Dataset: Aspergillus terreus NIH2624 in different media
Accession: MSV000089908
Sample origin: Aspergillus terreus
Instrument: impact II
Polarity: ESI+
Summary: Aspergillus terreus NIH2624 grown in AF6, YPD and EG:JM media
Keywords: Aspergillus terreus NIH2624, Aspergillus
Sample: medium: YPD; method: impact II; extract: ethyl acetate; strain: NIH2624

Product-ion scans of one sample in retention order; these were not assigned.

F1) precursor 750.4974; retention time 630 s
750.497	5
575.501	5
574.490	6
547.329	3
456.832	2
427.218	4
426.217	19
425.213	100
365.195	4
351.267	14
350.264	64
350.230	3
346.271	3
318.238	3
304.258	18
303.246	6
302.241	23
292.230	10
291.228	31
282.271	3
274.223	2
265.159	3
249.128	2
248.205	5
247.201	16
221.134	5
209.112	3
205.101	10
184.069	2
178.110	3
177.106	12
175.089	3
167.099	2
165.083	3
161.075	5
133.079	17

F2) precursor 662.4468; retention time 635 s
662.445	16
552.330	9
551.326	25
496.267	8
495.266	23
491.284	9
459.281	7
366.257	14
351.265	7
350.264	19
336.247	12
335.251	8
334.880	10
334.231	13
320.252	7
319.241	11
318.236	44
303.244	7
302.241	22
292.230	23
291.228	100
273.216	13
248.205	13
247.201	55
221.132	17
220.126	11
209.112	16
206.108	7
205.103	30
194.109	7
178.110	7
177.106	50
165.084	19
161.076	8
134.083	7
133.079	48

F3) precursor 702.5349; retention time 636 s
649.147	7
607.392	6
504.306	5
503.305	35
459.282	9
425.210	7
378.220	13
364.243	5
355.065	8
353.212	5
335.256	16
318.235	8
309.185	7
292.230	13
291.227	44
283.170	7
273.217	8
265.159	22
249.129	6
248.206	9
247.202	27
233.173	6
221.133	35
205.102	11
194.109	7
193.117	9
191.102	11
183.204	8
178.111	15
177.106	100
175.093	6
165.085	17
161.074	8
154.115	9
133.079	47
117.086	6

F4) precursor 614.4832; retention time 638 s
447.256	8
416.254	7
415.252	33
372.227	4
371.224	7
336.248	8
335.257	7
332.216	3
327.198	11
319.240	13
318.237	63
292.231	11
291.228	76
290.205	4
283.172	10
273.217	6
273.178	4
265.160	5
261.219	3
248.204	4
247.201	43
239.145	6
222.136	4
221.133	18
220.125	10
210.115	4
209.111	10
205.100	15
195.119	4
183.205	6
178.110	5
177.106	86
165.084	18
147.075	6
134.084	4
133.079	100

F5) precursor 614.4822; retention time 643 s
612.578	5
571.430	4
504.512	8
447.258	9
416.255	9
415.247	13
393.317	5
371.227	8
343.034	5
336.246	6
327.302	5
327.196	10
320.251	7
319.239	16
318.237	100
292.229	15
291.227	53
290.205	14
289.203	5
277.212	4
273.218	4
265.163	4
248.204	5
247.201	18
245.221	5
239.143	8
222.134	4
221.132	20
209.111	6
195.120	8
179.120	5
177.106	68
175.095	4
161.074	5
133.079	75
109.094	5

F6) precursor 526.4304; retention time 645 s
524.474	4
523.470	5
507.530	4
506.524	4
360.204	3
359.204	23
335.256	3
329.202	3
328.203	12
327.198	82
292.231	5
291.229	32
283.171	27
274.912	5
271.149	4
270.240	6
248.205	4
247.201	40
242.242	3
240.148	4
239.144	22
221.133	13
220.124	3
209.113	8
205.104	3
199.128	3
195.116	8
191.101	4
178.110	6
177.106	89
167.099	3
165.085	16
151.090	4
134.083	6
133.079	100
121.058	8

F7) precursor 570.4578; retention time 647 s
523.523	9
522.522	15
511.201	9
504.512	36
403.232	15
371.224	52
327.200	10
318.239	9
312.293	9
311.292	17
292.230	14
291.227	71
290.208	12
285.294	13
284.292	41
283.260	35
283.171	17
282.275	14
280.260	10
279.231	9
274.912	38
266.279	38
263.234	10
261.220	10
248.205	11
247.201	38
221.133	33
220.126	9
209.112	9
205.102	9
177.107	100
165.085	23
147.109	9
147.072	11
133.079	87
131.063	8

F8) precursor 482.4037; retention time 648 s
480.513	95
479.436	5
356.068	6
355.068	8
315.178	21
300.057	5
299.058	8
292.229	5
291.228	34
284.176	9
283.171	100
282.048	17
281.048	27
280.260	5
279.229	5
277.211	4
248.204	7
247.201	31
239.144	26
227.122	5
225.039	6
224.056	8
223.058	33
221.133	6
209.113	11
208.027	8
207.027	7
195.117	18
178.110	6
177.106	87
170.111	5
165.085	25
151.088	5
147.075	5
133.079	91
121.059	10

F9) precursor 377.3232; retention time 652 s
361.175	15
339.808	15
334.198	13
332.218	20
308.200	32
299.196	11
295.784	12
287.800	14
276.094	13
275.852	13
271.240	11
266.069	12
255.228	17
242.866	13
223.071	13
205.837	11
195.117	77
190.154	23
190.080	100
184.021	25
183.190	11
180.080	13
177.122	12
177.031	11
165.157	13
164.109	11
162.056	12
158.006	11
157.983	16
151.091	12
150.088	12
149.019	11
137.101	86
134.082	12
133.078	90
117.089	18

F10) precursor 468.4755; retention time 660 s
468.476	27
466.534	8
466.497	4
466.437	7
416.326	2
415.318	6
298.270	4
288.250	2
283.172	5
277.212	3
273.295	5
272.290	19
271.243	5
270.244	13
269.244	74
263.234	4
255.284	7
255.229	2
254.280	48
245.262	3
244.259	34
241.211	34
232.955	2
228.254	3
227.251	20
227.196	5
226.248	100
214.945	2
204.931	2
200.927	2
171.143	4
170.112	4
154.117	4
152.101	2
135.074	2
133.079	3

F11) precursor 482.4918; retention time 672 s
482.492	30
480.513	7
285.265	1
284.262	12
283.259	66
256.259	1
254.280	2
245.262	5
244.259	31
228.255	1
227.251	18
226.248	100

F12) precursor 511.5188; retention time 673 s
509.546	20
508.542	48
508.485	1
507.532	16
270.303	3
269.299	13
268.296	9
257.262	18
256.259	100
255.227	2
254.243	1
240.234	2
133.079	1
